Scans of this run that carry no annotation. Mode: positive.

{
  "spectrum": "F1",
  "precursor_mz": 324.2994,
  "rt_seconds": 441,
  "peak_mz": [62.0668,67.0604,79.0601,81.0749,91.0590,93.0748,95.0903,105.0746,107.0903,109.1062,119.0896,121.1060,123.1215,133.1047,135.1206,186.2255,306.2824,307.2666],
  "i": [0.190,0.333,0.224,0.791,0.211,0.268,1.000,0.162,0.317,0.610,0.189,0.173,0.198,0.237,0.170,0.180,0.809,0.239]
}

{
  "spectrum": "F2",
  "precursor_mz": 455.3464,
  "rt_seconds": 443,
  "peak_mz": [95.0914,109.1069,115.0407,121.1066,123.1217,149.0983,165.0961,205.1264,363.2914,453.2964],
  "i": [0.090,0.093,1.000,0.104,0.112,0.103,0.167,0.093,0.217,0.137]
}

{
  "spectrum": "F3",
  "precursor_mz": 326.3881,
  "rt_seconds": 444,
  "peak_mz": [81.0757,95.0911,109.1054,184.2096,186.2254,187.2285,306.2799],
  "i": [0.047,0.038,0.026,0.092,1.000,0.100,0.025]
}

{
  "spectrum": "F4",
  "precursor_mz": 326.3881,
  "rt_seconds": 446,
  "peak_mz": [95.0906,109.1053,184.2100,186.2256,187.2293,306.2806],
  "i": [0.042,0.035,0.107,1.000,0.124,0.032]
}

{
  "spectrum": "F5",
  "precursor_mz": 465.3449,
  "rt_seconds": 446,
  "peak_mz": [107.0888,149.1000,151.0781,165.0550,165.0959,189.1336,294.3191,295.3254,312.3252,317.2460,381.2762,463.2898,463.3336],
  "i": [0.196,0.339,0.243,0.225,0.384,0.167,1.000,0.326,0.137,0.161,0.207,0.206,0.178]
}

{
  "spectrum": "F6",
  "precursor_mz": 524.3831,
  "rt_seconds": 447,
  "peak_mz": [86.1030,104.1113,105.1159,117.0946,125.0042,184.0769,185.0818,258.1111,341.3086,342.3090,354.3087,489.3282,496.3305,496.8248,506.3633],
  "i": [0.029,0.234,0.020,0.021,0.052,1.000,0.062,0.034,0.141,0.023,0.026,0.021,0.051,0.023,0.034]
}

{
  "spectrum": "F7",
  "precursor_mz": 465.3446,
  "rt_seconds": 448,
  "peak_mz": [149.1003,165.0587,165.0963,166.0970,277.2199,294.3201,295.3213,312.3262,317.2472,373.2286,463.2760],
  "i": [0.212,0.075,1.000,0.216,0.082,0.847,0.143,0.158,0.077,0.080,0.080]
}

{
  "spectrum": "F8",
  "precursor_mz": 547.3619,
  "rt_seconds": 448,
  "peak_mz": [99.0847,103.0437,104.1102,121.1060,184.0786,255.1602,341.3090,355.2220,371.2496,375.1947,433.2429,447.2914,487.2795,491.2896,512.3436,518.3524,519.3356,545.3647],
  "i": [0.101,0.105,0.320,0.127,1.000,0.116,0.139,0.111,0.100,0.160,0.125,0.151,0.331,0.143,0.096,0.134,0.141,0.399]
}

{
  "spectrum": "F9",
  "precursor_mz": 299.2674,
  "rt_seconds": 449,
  "peak_mz": [67.0606,71.0917,79.0609,81.0757,83.0919,93.0752,95.0906,97.1066,105.0753,107.0893,109.1057,123.1202,133.1066,141.1326,147.1200,161.1372,169.1640,253.2559],
  "i": [0.146,0.321,0.211,1.000,0.264,0.151,0.547,0.133,0.223,0.355,0.421,0.551,0.205,0.911,0.153,0.191,0.125,0.114]
}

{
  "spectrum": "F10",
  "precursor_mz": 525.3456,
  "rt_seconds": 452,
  "peak_mz": [86.1020,98.9882,104.1112,117.0589,125.0057,155.0156,173.0253,184.0769,185.0838,341.3074,342.3108,389.2182,496.3298,496.8394,497.3317,506.3595,522.3212,523.3259],
  "i": [0.043,0.029,0.278,0.032,0.050,0.041,0.034,1.000,0.054,0.233,0.030,0.054,0.051,0.036,0.036,0.041,0.029,0.037]
}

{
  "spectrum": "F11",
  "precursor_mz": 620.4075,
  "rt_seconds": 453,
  "peak_mz": [103.0788,117.0950,131.0744,165.0943,175.1340,321.2426,322.2440,347.1744,540.0065,558.0140,584.3848,584.8810,585.3942,591.3950,591.9057,617.4016,617.4380,618.3893],
  "i": [0.064,0.112,0.166,0.047,0.078,1.000,0.111,0.041,0.137,0.062,0.210,0.122,0.039,0.049,0.043,0.066,0.054,0.043]
}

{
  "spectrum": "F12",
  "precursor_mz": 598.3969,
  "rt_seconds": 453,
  "peak_mz": [103.0797,117.0963,123.0495,131.0759,175.1350,180.1114,255.1583,299.2605,389.2535,403.3573,404.3642,419.2294,457.3378,535.3127,562.3735,562.8708,563.3813,569.3996],
  "i": [0.144,0.512,0.322,0.501,0.241,0.109,0.125,0.199,0.112,0.220,0.126,0.111,0.113,0.138,1.000,0.646,0.218,0.121]
}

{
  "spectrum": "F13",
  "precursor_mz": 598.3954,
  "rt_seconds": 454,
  "peak_mz": [117.0956,131.0753,147.0685,157.1267,175.1377,255.1601,299.2592,303.1454,313.2013,403.3610,419.2216,487.3320,535.3134,562.3723,562.8735,563.3726,563.8752,569.3820],
  "i": [1.000,0.823,0.187,0.283,0.605,0.240,0.194,0.204,0.260,0.323,0.206,0.187,0.194,0.604,0.473,0.215,0.229,0.354]
}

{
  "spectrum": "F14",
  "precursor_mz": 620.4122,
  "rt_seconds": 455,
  "peak_mz": [103.0441,117.0959,131.0750,175.1358,321.2403,322.2437,333.2357,389.2543,463.2499,475.9940,521.2911,540.0069,579.3364,584.3860,585.3921,591.3929,591.8964,617.4061],
  "i": [0.222,1.000,0.345,0.470,0.614,0.234,0.214,0.238,0.224,0.224,0.265,0.377,0.233,0.284,0.204,0.639,0.290,0.270]
}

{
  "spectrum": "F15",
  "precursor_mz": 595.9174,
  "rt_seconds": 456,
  "peak_mz": [99.0851,103.0440,108.0928,117.0963,123.0471,131.0756,157.1091,157.1258,175.1360,233.1772,313.1993,389.2541,419.2299,477.2715,562.3777,569.3809,569.8799,593.3524],
  "i": [0.319,0.397,0.211,0.758,0.286,0.211,0.226,0.350,1.000,0.293,0.371,0.216,0.277,0.268,0.519,0.340,0.366,0.352]
}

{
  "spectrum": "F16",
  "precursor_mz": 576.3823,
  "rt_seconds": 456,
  "peak_mz": [87.0491,103.0428,108.0913,115.0777,117.0954,131.0748,157.1257,175.1361,375.2006,389.2489,433.2430,491.2947,540.3576,540.8641,547.3687,547.8677,549.3238,573.3649],
  "i": [0.248,0.361,0.378,0.252,1.000,0.246,0.257,0.413,0.239,0.222,0.454,0.215,0.533,0.448,0.711,0.363,0.228,0.259]
}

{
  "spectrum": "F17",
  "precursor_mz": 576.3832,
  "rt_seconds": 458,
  "peak_mz": [87.0486,103.0432,115.0809,117.0958,161.0884,175.1370,233.1794,276.0689,313.1994,317.1662,375.2007,389.2530,433.2447,491.2805,547.3633,547.8673,549.3286,573.3539],
  "i": [0.331,0.298,0.305,1.000,0.202,0.655,0.239,0.511,0.563,0.257,0.329,0.209,0.648,0.384,0.747,0.347,0.348,0.263]
}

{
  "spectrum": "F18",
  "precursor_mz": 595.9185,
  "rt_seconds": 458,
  "peak_mz": [99.0848,115.0792,117.0951,175.1377,205.1113,303.1462,361.1868,419.2329,477.2680,535.3016,536.3176,562.3602,569.3770,569.8799,592.3960,593.3540,593.3972,594.3534],
  "i": [0.358,0.282,1.000,0.542,0.446,0.341,0.506,0.403,0.375,0.549,0.301,0.315,0.298,0.298,0.324,0.499,0.396,0.370]
}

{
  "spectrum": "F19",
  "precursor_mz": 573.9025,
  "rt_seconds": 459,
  "peak_mz": [87.0501,99.0860,103.0434,115.0798,117.0950,157.1219,175.1360,233.1774,276.0668,313.2049,317.1580,331.2111,375.2024,433.2448,491.2840,547.3640,547.8647,549.3236],
  "i": [0.435,0.233,0.679,0.272,1.000,0.292,0.622,0.404,0.457,0.222,0.270,0.235,0.472,0.554,0.235,0.580,0.321,0.237]
}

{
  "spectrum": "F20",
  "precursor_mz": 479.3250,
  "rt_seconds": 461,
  "peak_mz": [107.0897,109.1055,135.1217,147.1198,161.1389,165.0948,187.0411,327.1920,341.3063,395.2592],
  "i": [0.349,0.392,0.282,0.268,0.325,1.000,0.550,0.392,0.765,0.688]
}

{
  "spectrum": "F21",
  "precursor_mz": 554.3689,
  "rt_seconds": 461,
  "peak_mz": [87.0472,89.0629,108.0901,117.0945,131.0752,175.1034,175.1363,331.1784,389.2193,447.2572,447.2896,518.8535,525.3543,525.8550],
  "i": [0.355,0.383,0.444,0.617,0.635,0.439,0.804,0.365,0.411,0.439,0.635,0.416,0.968,1.000]
}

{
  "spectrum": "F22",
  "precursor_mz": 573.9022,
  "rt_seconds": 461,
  "peak_mz": [103.0424,117.0954,133.0906,175.1373,276.0705,375.2012,433.2448,547.3689,549.3220,570.8792],
  "i": [0.458,0.989,1.000,0.811,0.375,0.440,0.338,0.404,0.302,0.393]
}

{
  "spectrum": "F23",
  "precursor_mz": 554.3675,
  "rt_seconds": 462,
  "peak_mz": [87.0502,117.0587,117.0972,175.1390,233.1775,274.1798,313.1971,313.2786,331.1731,389.2137,389.2522,447.2600,505.3157,506.3321,525.3614,525.8517,526.3557,552.3625],
  "i": [0.202,0.346,0.699,0.783,0.231,0.228,0.211,0.173,0.301,0.341,0.361,0.536,0.173,0.177,1.000,0.477,0.352,0.217]
}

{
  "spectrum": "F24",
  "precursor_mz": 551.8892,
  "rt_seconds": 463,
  "peak_mz": [87.0524,99.0855,117.0578,117.0958,157.1241,175.1376,233.1407,233.1780,255.1627,313.1971,331.1737,331.2178,389.2186,447.2613,505.3044,525.3571,525.8525,526.3569],
  "i": [0.364,0.296,0.473,0.867,0.279,0.500,0.272,0.310,0.279,0.330,0.449,0.292,0.500,0.459,0.469,0.806,1.000,0.299]
}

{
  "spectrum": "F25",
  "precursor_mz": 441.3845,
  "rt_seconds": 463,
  "peak_mz": [95.0898,105.0748,107.0905,109.1061,119.0896,121.1070,133.1039,135.1199,147.1211,149.1008,163.1528,165.0949,166.0986,175.1541,189.1694,203.1837,205.1253,229.1989],
  "i": [0.333,0.196,0.310,0.335,0.272,0.260,0.201,0.237,0.347,0.210,0.213,1.000,0.229,0.251,0.215,0.340,0.222,0.175]
}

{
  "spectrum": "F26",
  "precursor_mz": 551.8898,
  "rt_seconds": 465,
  "peak_mz": [115.0821,117.0594,117.0964,184.0760,233.1779,313.2037,331.1763,331.2049,371.2065,389.2221,447.2629,487.3145,525.3591,525.8460,548.3630],
  "i": [0.272,0.742,0.608,0.339,0.456,0.520,0.544,0.371,0.329,0.442,0.318,0.304,1.000,0.322,0.297]
}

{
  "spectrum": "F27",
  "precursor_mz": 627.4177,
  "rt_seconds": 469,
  "peak_mz": [99.0846,103.0427,115.0800,117.0956,147.0684,175.1369,186.1276,233.1782,313.1993,331.2109,361.1854,389.2524,419.2251,477.2651,535.3088,593.3556,598.3984,598.9027],
  "i": [0.312,0.212,0.235,1.000,0.174,0.498,0.335,0.470,0.266,0.208,0.614,0.240,0.500,0.376,0.370,0.375,0.602,0.264]
}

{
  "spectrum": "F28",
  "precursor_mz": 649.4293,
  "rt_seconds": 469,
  "peak_mz": [117.0963,157.1082,175.1359,313.2003,331.2133,335.2565,347.1678,389.2478,405.2140,463.2500,471.3824,472.3893,521.2840,579.3371,620.4076,620.9202,637.3762,647.4315],
  "i": [1.000,0.479,0.747,0.293,0.274,0.354,0.387,0.329,0.452,0.573,0.475,0.245,0.324,0.341,0.463,0.507,0.339,0.483]
}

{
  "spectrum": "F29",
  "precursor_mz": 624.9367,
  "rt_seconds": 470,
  "peak_mz": [99.0860,103.0454,117.0954,157.1076,157.1249,175.1366,233.1772,361.1828,419.2287,477.2670,535.3081,540.0073,593.3600,598.4023,598.9013,621.4154,622.0296,623.0318],
  "i": [0.079,0.075,0.217,0.094,0.073,0.262,0.095,0.118,0.099,0.092,0.113,0.109,0.098,0.133,0.071,0.072,1.000,0.161]
}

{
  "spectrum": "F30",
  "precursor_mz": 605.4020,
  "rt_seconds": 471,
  "peak_mz": [87.0494,103.0432,117.0960,157.1266,161.0861,165.0949,166.1009,175.1377,233.1795,313.2043,317.1599,375.2020,389.2532,433.2374,491.2852,549.3231,576.3876,576.8889],
  "i": [0.115,0.150,0.372,0.122,0.114,1.000,0.106,0.255,0.115,0.113,0.135,0.253,0.119,0.148,0.199,0.138,0.262,0.152]
}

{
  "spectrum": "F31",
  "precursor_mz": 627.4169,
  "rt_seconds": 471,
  "peak_mz": [99.0875,103.0453,115.0797,117.0955,157.1099,175.1372,233.1787,331.2128,361.1840,371.2455,389.2484,419.2231,477.2707,487.3342,535.3130,593.3530,598.3974,598.8991],
  "i": [0.259,0.614,0.372,1.000,0.292,0.740,0.370,0.403,0.530,0.233,0.242,0.554,0.365,0.254,0.432,0.511,0.376,0.357]
}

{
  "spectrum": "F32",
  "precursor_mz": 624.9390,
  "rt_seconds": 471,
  "peak_mz": [99.0880,103.0430,117.0959,119.0756,157.1083,175.1370,186.1286,233.1766,361.1881,389.2546,419.2253,535.3087,540.0012,593.3480,598.4078,621.4188,622.0301,623.0326],
  "i": [0.052,0.066,0.206,0.043,0.047,0.118,0.044,0.062,0.083,0.057,0.080,0.066,0.068,0.094,0.051,0.119,1.000,0.224]
}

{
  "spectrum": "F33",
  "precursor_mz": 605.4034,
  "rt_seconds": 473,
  "peak_mz": [87.0501,103.0448,117.0948,165.0958,175.1365,214.0502,313.1964,375.1968,389.2551,433.2403,447.2946,491.2830,549.3222,576.3922,576.8842,577.3979,603.3406,603.4052],
  "i": [0.211,0.318,0.676,1.000,0.434,0.187,0.177,0.394,0.248,0.281,0.187,0.289,0.347,0.377,0.281,0.201,0.204,0.252]
}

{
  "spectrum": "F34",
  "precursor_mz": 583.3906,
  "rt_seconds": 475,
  "peak_mz": [87.0493,99.0852,117.0595,117.0958,175.1045,175.1371,233.1804,313.1972,331.1714,331.2116,389.2176,390.2302,447.2633,505.3100,554.3771,554.8761,555.3810,563.3441],
  "i": [0.381,0.518,0.374,0.717,0.289,0.930,0.520,0.270,0.679,0.511,1.000,0.298,0.717,0.514,0.737,0.768,0.943,0.568]
}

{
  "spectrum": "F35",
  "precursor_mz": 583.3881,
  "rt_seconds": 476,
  "peak_mz": [117.0594,117.0963,157.1295,175.1378,313.1980,331.1743,331.2159,389.2137,389.2538,447.2554,447.2982,505.3021,506.2987,545.3696,554.3744,554.8741,555.3821,563.3384],
  "i": [0.459,0.802,0.278,0.454,0.336,0.430,0.370,0.459,0.420,0.529,0.300,0.614,0.379,0.285,1.000,0.652,0.338,0.722]
}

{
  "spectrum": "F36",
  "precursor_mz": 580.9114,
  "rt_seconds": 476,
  "peak_mz": [115.0809,117.0573,117.0958,157.1047,175.1364,233.1757,255.1595,313.2034,331.1725,389.2162,389.2555,395.3524,447.2649,505.3020,554.3735,554.8712,563.3411,564.3499],
  "i": [0.320,0.416,0.884,0.395,0.729,0.399,0.242,0.450,0.379,0.564,0.308,0.275,0.277,0.363,1.000,0.491,0.389,0.234]
}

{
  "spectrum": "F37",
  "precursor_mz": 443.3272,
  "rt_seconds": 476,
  "peak_mz": [93.0778,95.0898,121.1038,123.1217,149.1003,150.1035,151.0793,152.0826,163.1158,165.0965,173.1379,175.1529,177.0920,189.0967,191.1101,205.1259,206.1274,237.1869],
  "i": [0.066,0.069,0.077,0.061,0.266,0.048,1.000,0.079,0.047,0.133,0.054,0.058,0.060,0.048,0.420,0.272,0.068,0.048]
}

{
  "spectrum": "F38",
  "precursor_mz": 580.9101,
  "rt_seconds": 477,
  "peak_mz": [115.0801,117.0594,117.0950,157.1095,175.1358,215.1652,273.1715,331.2108,389.2240,447.2557,503.2918,505.3035,554.3803,554.8768,555.3777,563.3470,577.4059,577.8809],
  "i": [0.266,0.440,0.662,0.314,0.377,0.413,0.299,0.320,0.323,0.449,0.245,0.584,1.000,0.707,0.359,0.527,0.263,0.320]
}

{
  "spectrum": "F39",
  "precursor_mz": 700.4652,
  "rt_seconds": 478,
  "peak_mz": [87.0486,99.0863,117.0957,131.0742,133.0928,157.1255,158.0794,175.1362,186.1287,233.1804,313.2001,333.1547,371.2387,389.2512,507.2747,565.3173,623.3649,681.3969],
  "i": [0.171,0.337,0.520,0.246,0.171,0.395,0.219,1.000,0.179,0.252,0.187,0.259,0.179,0.225,0.184,0.267,0.235,0.214]
}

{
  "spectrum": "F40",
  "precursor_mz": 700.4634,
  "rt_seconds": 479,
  "peak_mz": [87.0491,99.0866,103.0443,115.0813,117.0959,131.0749,133.0898,157.1257,175.1372,186.1284,215.1503,313.1986,389.2534,391.1950,449.2385,507.2777,623.3611,681.4051],
  "i": [0.591,0.364,0.433,0.337,1.000,0.285,0.266,0.297,0.582,0.290,0.288,0.356,0.468,0.478,0.307,0.338,0.330,0.363]
}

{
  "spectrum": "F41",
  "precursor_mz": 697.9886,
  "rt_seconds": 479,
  "peak_mz": [99.0864,103.0437,117.0950,131.0738,157.1063,175.1362,233.1779,333.1559,389.2483,391.1930,429.2863,449.2346,565.3227,671.9538,681.4092,693.9549,694.4695,694.9695],
  "i": [0.218,0.394,1.000,0.306,0.209,0.785,0.491,0.232,0.199,0.225,0.216,0.253,0.254,0.236,0.257,0.208,0.552,0.411]
}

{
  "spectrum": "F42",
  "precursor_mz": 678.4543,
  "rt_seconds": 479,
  "peak_mz": [99.0837,117.0965,131.0735,157.1090,157.1230,175.1382,186.1289,313.1989,331.2098,347.1747,371.2426,405.2115,463.2515,579.3362,637.3767,649.4343,675.4393,676.4330],
  "i": [0.273,1.000,0.388,0.281,0.349,0.702,0.445,0.347,0.260,0.301,0.277,0.260,0.303,0.336,0.260,0.265,0.475,0.252]
}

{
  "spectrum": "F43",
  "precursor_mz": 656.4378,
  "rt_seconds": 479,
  "peak_mz": [99.0858,103.0438,117.0960,131.0754,157.1065,157.1275,175.1378,186.1275,233.1799,255.1601,331.2062,389.2552,419.2328,477.2664,535.3082,593.3541,620.4039,651.3951],
  "i": [0.309,0.236,1.000,0.273,0.296,0.330,0.763,0.202,0.273,0.195,0.209,0.225,0.371,0.275,0.306,0.298,0.197,0.369]
}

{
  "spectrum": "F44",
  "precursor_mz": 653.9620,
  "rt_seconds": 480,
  "peak_mz": [87.0497,99.0851,103.0421,115.0811,117.0959,131.0751,157.1260,175.1368,233.1779,291.2213,361.1864,389.2539,419.2290,535.3088,593.3481,650.4335,651.3981,652.3939],
  "i": [0.204,0.354,0.371,0.312,1.000,0.248,0.319,0.726,0.623,0.213,0.200,0.233,0.209,0.229,0.285,0.230,0.381,0.220]
}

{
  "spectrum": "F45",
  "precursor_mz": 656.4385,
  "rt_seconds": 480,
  "peak_mz": [81.0367,87.0488,99.0845,103.0434,117.0969,157.1277,175.1366,186.1278,233.1815,361.1836,389.2553,419.2273,477.2686,535.3090,593.3474,627.4222,627.9255,651.3917],
  "i": [0.254,0.371,0.327,0.492,1.000,0.247,0.908,0.276,0.385,0.257,0.389,0.566,0.518,0.376,0.332,0.338,0.244,0.489]
}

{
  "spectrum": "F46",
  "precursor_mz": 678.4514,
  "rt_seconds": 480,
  "peak_mz": [103.0436,117.0961,157.1066,157.1242,175.1362,186.1271,233.1780,313.2050,347.1682,371.2430,389.2512,405.2136,463.2573,579.3323,637.3787,649.4380,649.9438,675.4323],
  "i": [0.379,1.000,0.360,0.297,0.726,0.281,0.291,0.316,0.399,0.283,0.372,0.371,0.303,0.317,0.403,0.279,0.288,0.343]
}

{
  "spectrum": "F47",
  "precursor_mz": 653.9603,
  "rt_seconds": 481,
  "peak_mz": [87.0495,103.0438,117.0958,147.0678,157.1104,175.1372,186.1286,233.1775,361.1853,389.2476,419.2283,447.2916,477.2705,535.3144,593.3542,627.4182,627.9246,651.3852],
  "i": [0.249,0.307,1.000,0.177,0.213,0.548,0.270,0.369,0.269,0.180,0.323,0.201,0.247,0.302,0.247,0.261,0.202,0.254]
}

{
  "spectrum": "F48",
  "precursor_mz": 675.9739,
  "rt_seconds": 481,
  "peak_mz": [99.0834,103.0443,115.0784,117.0949,118.0999,175.1377,176.1418,233.1782,313.2014,347.1672,389.2604,405.2103,463.2550,521.2867,637.3745,649.4282,672.4456,672.9513],
  "i": [0.283,0.344,0.279,1.000,0.190,0.567,0.190,0.359,0.187,0.301,0.320,0.298,0.251,0.283,0.342,0.191,0.622,0.296]
}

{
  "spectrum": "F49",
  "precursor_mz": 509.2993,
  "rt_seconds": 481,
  "peak_mz": [109.1066,142.0309,147.1201,175.1535,369.3547,370.3602],
  "i": [0.172,1.000,0.489,0.166,0.569,0.350]
}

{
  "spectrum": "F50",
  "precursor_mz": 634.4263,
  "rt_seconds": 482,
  "peak_mz": [87.0493,99.0840,103.0426,117.0953,157.1070,157.1263,161.0824,175.1374,186.1280,233.1758,313.1993,375.2015,433.2425,549.3285,605.4087,605.9067,607.3679,631.4545],
  "i": [0.201,0.213,0.337,1.000,0.198,0.218,0.175,0.593,0.176,0.264,0.281,0.284,0.192,0.293,0.280,0.381,0.198,0.237]
}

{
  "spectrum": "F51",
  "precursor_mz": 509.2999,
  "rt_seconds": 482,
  "peak_mz": [95.0902,135.1204,137.1379,142.0300,147.1214,161.1353,175.1521,229.2016,369.3525,370.3555],
  "i": [0.226,0.214,0.253,0.883,0.379,0.660,0.248,0.240,1.000,0.309]
}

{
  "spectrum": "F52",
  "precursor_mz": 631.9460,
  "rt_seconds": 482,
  "peak_mz": [81.0368,87.0503,99.0845,103.0440,115.0785,117.0963,175.1366,233.1766,313.2032,331.2086,375.1995,390.2564,433.2418,491.2843,549.3239,605.4086,605.9071,607.3698],
  "i": [0.240,0.232,0.231,0.506,0.315,1.000,0.537,0.298,0.255,0.279,0.290,0.268,0.405,0.375,0.320,0.240,0.396,0.517]
}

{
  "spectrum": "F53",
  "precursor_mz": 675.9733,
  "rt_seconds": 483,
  "peak_mz": [89.0660,103.0454,115.0797,117.0958,133.0882,157.1076,157.1271,163.1000,175.1366,233.1777,313.2025,389.2523,463.2499,521.2957,637.3768,671.9509,672.4478,672.9487],
  "i": [0.203,0.226,0.343,0.667,0.245,0.193,0.234,0.259,0.468,0.342,0.228,0.215,0.237,0.318,0.240,0.203,1.000,0.574]
}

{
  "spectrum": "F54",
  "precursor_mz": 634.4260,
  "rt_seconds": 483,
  "peak_mz": [103.0441,108.0908,117.0956,157.1261,175.1376,233.1765,313.2003,317.1558,375.2010,389.2513,433.2409,447.2960,491.2896,549.3245,605.4120,605.9130,607.3694,631.4590],
  "i": [0.609,0.210,1.000,0.262,0.618,0.274,0.328,0.220,0.314,0.368,0.563,0.216,0.302,0.385,0.449,0.375,0.271,0.224]
}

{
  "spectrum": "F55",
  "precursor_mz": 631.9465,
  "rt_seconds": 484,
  "peak_mz": [99.0860,103.0421,108.0910,117.0956,157.1052,175.1368,233.1774,313.1999,375.2025,389.2509,433.2433,447.2961,491.2852,549.3275,605.4067,607.3723,628.4189,629.4301],
  "i": [0.204,0.231,0.205,1.000,0.204,0.354,0.210,0.239,0.448,0.254,0.310,0.204,0.288,0.376,0.365,0.255,0.193,0.225]
}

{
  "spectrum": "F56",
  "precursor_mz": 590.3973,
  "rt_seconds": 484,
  "peak_mz": [117.0954,131.0758,175.1360,189.1134,277.2201,313.2047,331.2153,389.2502,403.2352,411.3666,447.2932,505.3217,554.3734,554.8728,555.3787,555.8748,587.3965,588.3981],
  "i": [0.322,0.531,0.190,0.104,0.121,0.137,0.132,0.152,0.196,0.137,0.108,0.132,1.000,0.755,0.526,0.101,0.286,0.114]
}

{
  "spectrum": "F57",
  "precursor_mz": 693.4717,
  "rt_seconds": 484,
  "peak_mz": [89.0647,103.0809,117.0942,131.0739,175.1380,233.1779,282.2807,385.2250,447.2924,656.4236,656.9291,690.4288,691.3203,691.4318],
  "i": [0.095,0.161,0.252,0.407,0.128,0.115,0.189,0.095,0.117,0.219,0.339,1.000,0.110,0.808]
}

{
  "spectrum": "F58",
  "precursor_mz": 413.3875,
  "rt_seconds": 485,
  "peak_mz": [131.0859,149.0999,150.1037,151.0797,174.1071,175.1123,189.1317,190.1366,191.1089,203.1472,205.1246,413.3827],
  "i": [0.027,1.000,0.115,0.185,0.074,0.096,0.541,0.067,0.024,0.061,0.058,0.032]
}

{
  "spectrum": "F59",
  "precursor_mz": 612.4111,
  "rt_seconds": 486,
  "peak_mz": [87.0504,99.0855,108.0908,115.0804,117.0592,117.0942,157.1092,175.1357,184.0779,233.1893,255.1590,389.2190,447.2485,505.3128,563.3463,583.3939,583.9039,609.3514],
  "i": [0.390,0.374,0.349,0.277,0.344,0.656,0.360,0.863,0.379,0.228,0.234,0.307,0.253,0.320,0.401,1.000,0.661,0.250]
}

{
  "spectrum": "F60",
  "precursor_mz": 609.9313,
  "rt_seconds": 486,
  "peak_mz": [117.0952,157.1068,175.1363,186.1282,233.1788,234.1819,313.2017,331.2089,389.2136,389.2500,447.2943,471.3842,505.3007,548.0412,563.3398,583.3947,606.4138,607.0583],
  "i": [1.000,0.498,0.853,0.286,0.443,0.251,0.274,0.261,0.296,0.284,0.416,0.299,0.326,0.328,0.331,0.736,0.293,0.527]
}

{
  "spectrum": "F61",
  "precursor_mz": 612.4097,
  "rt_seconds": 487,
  "peak_mz": [87.0484,117.0609,117.0938,175.1344,233.1793,279.2352,313.2018,371.2484,389.2163,389.2504,447.2543,448.2647,487.3227,505.2992,583.3964,583.8932,584.3959,609.3365],
  "i": [0.282,0.582,1.000,0.666,0.341,0.273,0.620,0.350,0.823,0.382,0.937,0.330,0.296,0.643,0.682,0.620,0.293,0.300]
}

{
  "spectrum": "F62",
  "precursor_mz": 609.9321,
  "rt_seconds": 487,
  "peak_mz": [99.0851,117.0578,117.0939,157.1074,175.0999,175.1358,233.1769,279.2361,331.1776,371.2404,389.2195,389.2439,447.2589,447.2925,505.3025,563.3311,583.3972,583.9031],
  "i": [0.330,0.673,1.000,0.435,0.373,0.627,0.343,0.345,0.380,0.327,0.485,0.570,0.604,0.579,0.375,0.432,0.808,0.600]
}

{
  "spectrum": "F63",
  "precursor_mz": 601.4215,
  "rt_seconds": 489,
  "peak_mz": [117.0601,117.0956,175.0997,175.1359,319.1962,320.2027,325.2128,326.2178,337.2069,338.2103,355.2186,356.2176,389.2153,447.2636,505.2984,563.3456,564.3463,599.3917],
  "i": [0.069,0.106,0.062,0.073,0.201,0.059,0.419,0.044,1.000,0.222,0.118,0.043,0.090,0.087,0.098,0.065,0.041,0.112]
}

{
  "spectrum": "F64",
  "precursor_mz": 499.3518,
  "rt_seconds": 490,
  "peak_mz": [496.3132,497.2837,497.3581],
  "i": [0.177,0.299,1.000]
}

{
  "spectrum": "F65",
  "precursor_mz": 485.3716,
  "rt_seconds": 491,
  "peak_mz": [321.2789,331.2652,399.3235,482.2652,482.3716,483.3821],
  "i": [0.089,0.029,0.042,0.042,0.102,1.000]
}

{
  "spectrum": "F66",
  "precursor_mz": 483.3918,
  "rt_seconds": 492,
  "peak_mz": [165.0937,321.2788,322.2835,341.3074,399.3250,451.3576,465.3654,480.3196,481.2569,481.3665],
  "i": [0.039,0.118,0.041,0.040,0.125,0.034,0.055,0.110,0.382,1.000]
}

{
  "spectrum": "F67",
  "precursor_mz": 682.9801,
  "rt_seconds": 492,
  "peak_mz": [87.0502,99.0851,117.0949,147.0703,157.1260,175.1365,205.1103,233.1767,313.2007,361.1848,389.2528,419.2267,477.2685,535.3207,593.3404,651.3952,679.4653,681.4758],
  "i": [0.228,0.240,1.000,0.239,0.410,0.717,0.270,0.449,0.205,0.229,0.381,0.308,0.341,0.250,0.240,0.211,0.207,0.233]
}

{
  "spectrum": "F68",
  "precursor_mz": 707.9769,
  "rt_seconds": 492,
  "peak_mz": [99.0841,103.0433,117.0950,157.1082,175.1360,186.1279,233.1770,313.2014,347.1695,389.2568,405.2082,447.2956,463.2529,521.2981,579.3387,637.3806,678.4584,695.4233],
  "i": [0.355,0.335,1.000,0.574,0.824,0.531,0.432,0.507,0.411,0.551,0.545,0.358,0.392,0.417,0.387,0.570,0.355,0.473]
}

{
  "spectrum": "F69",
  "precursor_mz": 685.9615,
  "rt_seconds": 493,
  "peak_mz": [99.0848,103.0443,108.0917,117.0957,157.1082,157.1250,175.1365,186.1280,205.1123,233.1781,313.2000,389.2568,419.2261,447.2922,477.2697,535.3104,593.3463,651.3925],
  "i": [0.277,0.449,0.307,1.000,0.305,0.348,0.855,0.221,0.293,0.322,0.365,0.473,0.420,0.225,0.543,0.378,0.368,0.404]
}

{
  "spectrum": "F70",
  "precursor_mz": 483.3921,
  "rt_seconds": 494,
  "peak_mz": [221.0476,321.2818,399.3297,453.3749,454.3781,465.3763,480.3121,480.3591,481.2563,481.3669],
  "i": [0.046,0.201,0.063,0.160,0.055,0.077,0.081,0.057,0.157,1.000]
}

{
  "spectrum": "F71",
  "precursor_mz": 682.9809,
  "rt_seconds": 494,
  "peak_mz": [99.0858,103.0436,117.0956,157.1098,175.1363,186.1284,205.1127,233.1792,313.2021,361.1864,419.2276,447.2939,477.2667,535.3064,593.3467,651.3926,656.4346,679.4517],
  "i": [0.291,0.255,1.000,0.312,0.801,0.267,0.267,0.404,0.250,0.327,0.328,0.219,0.324,0.296,0.265,0.250,0.257,0.289]
}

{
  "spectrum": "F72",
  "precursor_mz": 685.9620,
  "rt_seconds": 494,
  "peak_mz": [99.0868,103.0447,117.0955,157.1084,175.1349,186.1289,233.1758,313.1999,331.2109,361.1848,389.2492,419.2253,447.2956,477.2673,535.3098,593.3491,651.4009,656.4380],
  "i": [0.262,0.435,1.000,0.550,0.624,0.304,0.349,0.385,0.236,0.313,0.471,0.385,0.400,0.505,0.361,0.466,0.467,0.251]
}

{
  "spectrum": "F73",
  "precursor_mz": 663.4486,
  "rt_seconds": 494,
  "peak_mz": [103.0448,115.0795,117.0953,157.1073,157.1267,175.1373,233.1777,313.2055,375.2011,389.2533,433.2422,447.2946,491.2788,549.3294,607.3660,634.4250,634.9260,661.4720],
  "i": [0.375,0.228,1.000,0.414,0.336,0.820,0.338,0.305,0.394,0.324,0.358,0.282,0.322,0.269,0.327,0.371,0.206,0.349]
}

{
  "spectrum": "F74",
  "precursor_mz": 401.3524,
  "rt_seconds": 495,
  "peak_mz": [95.0900,97.0696,109.0693,109.1055,110.0727,119.0901,121.1061,123.0856,135.1208,147.1208,149.1369,161.1366,177.1315,253.1993,299.2383,365.3225,383.3322,384.3344],
  "i": [0.087,0.516,1.000,0.092,0.063,0.076,0.092,0.140,0.072,0.074,0.083,0.081,0.095,0.067,0.147,0.104,0.289,0.065]
}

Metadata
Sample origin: Mus musculus
Instrument: impact
Extract: 50% methanol
Infection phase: post
Latitude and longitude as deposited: 32.84 N, 117.26 W
Material: feces
Treatment: Trypanosoma cruzi infection (CL+Luc)
Health: Chagas disease (infected)
Time: day 90 post-infection
Method: LC-MS C18 positive ESI, maXis Impact
Tags: Chagas, fecal, Trypanosoma cruzi
